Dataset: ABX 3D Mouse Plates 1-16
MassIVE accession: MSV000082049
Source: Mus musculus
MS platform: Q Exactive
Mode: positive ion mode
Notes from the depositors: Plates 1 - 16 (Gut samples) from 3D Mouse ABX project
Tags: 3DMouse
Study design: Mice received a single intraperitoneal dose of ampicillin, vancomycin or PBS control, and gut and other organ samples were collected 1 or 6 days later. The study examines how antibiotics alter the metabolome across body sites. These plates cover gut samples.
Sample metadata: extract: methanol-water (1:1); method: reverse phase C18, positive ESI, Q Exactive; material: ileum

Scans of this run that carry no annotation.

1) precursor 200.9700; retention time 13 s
# MZ|Intensity
70.065|4
84.081|10
84.960|2
118.035|3
129.051|8
129.102|3
130.035|5
134.999|19
136.046|2
147.061|5
153.010|12
156.014|3
162.994|27
163.995|2
172.978|7
173.041|10
174.025|3
182.962|2
190.989|100
191.051|5
191.990|10
200.973|18

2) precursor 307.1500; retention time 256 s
# MZ|Intensity
93.070|3
108.984|2
109.101|2
111.080|2
123.080|3
150.068|2
151.076|68
152.079|2
162.023|2
162.068|3
163.075|2
177.093|2
191.107|16
271.169|3
288.173|2
289.178|2
307.151|100

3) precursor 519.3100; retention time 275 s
# MZ|Intensity
58.084|1
84.081|1
86.097|1
102.017|1
121.102|2
126.022|3
129.102|1
133.977|1
147.116|1
148.004|25
202.044|1
333.189|1
343.190|1
377.286|1
395.255|2
447.293|82
448.297|10
459.141|1
519.314|100

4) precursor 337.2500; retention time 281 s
# MZ|Intensity
65.096|5
73.096|5
79.055|4
80.964|4
81.071|6
89.029|5
110.072|5
118.839|5
146.060|6
159.118|5
163.111|6
168.887|6
184.984|5
209.133|94
223.149|8
227.143|38
319.243|51
337.253|100

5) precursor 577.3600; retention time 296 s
# MZ|Intensity
70.066|4
72.081|4
86.097|4
107.977|2
118.077|2
184.111|3
189.031|3
387.904|3
505.335|83
506.340|4
541.514|2
577.356|100

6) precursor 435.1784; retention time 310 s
# MZ|Intensity
62.982|36
86.097|6
125.936|14
126.943|8
261.107|10
334.973|7
388.729|7
435.180|100

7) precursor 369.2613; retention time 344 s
# MZ|Intensity
85.029|23
121.921|7
235.732|6
258.783|6
369.261|100

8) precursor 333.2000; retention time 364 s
# MZ|Intensity
62.940|5
67.006|5
80.073|5
97.933|5
99.955|6
123.044|12
151.075|6
333.204|100

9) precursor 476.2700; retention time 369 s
# MZ|Intensity
53.007|5
91.932|6
195.002|8
313.274|25
324.936|6
347.898|7
415.222|14
433.233|100
476.276|13

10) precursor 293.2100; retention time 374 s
# MZ|Intensity
55.055|5
81.070|7
86.097|7
95.086|10
149.096|8
151.112|7
184.073|14
293.211|100

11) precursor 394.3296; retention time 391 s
# MZ|Intensity
52.964|2
55.907|2
81.070|3
120.977|3
123.045|4
146.958|2
174.935|2
353.185|3
371.154|3
394.329|100

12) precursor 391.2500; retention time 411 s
# MZ|Intensity
52.956|4
95.086|4
126.022|6
149.024|6
160.113|4
317.179|100
335.190|25
391.246|31
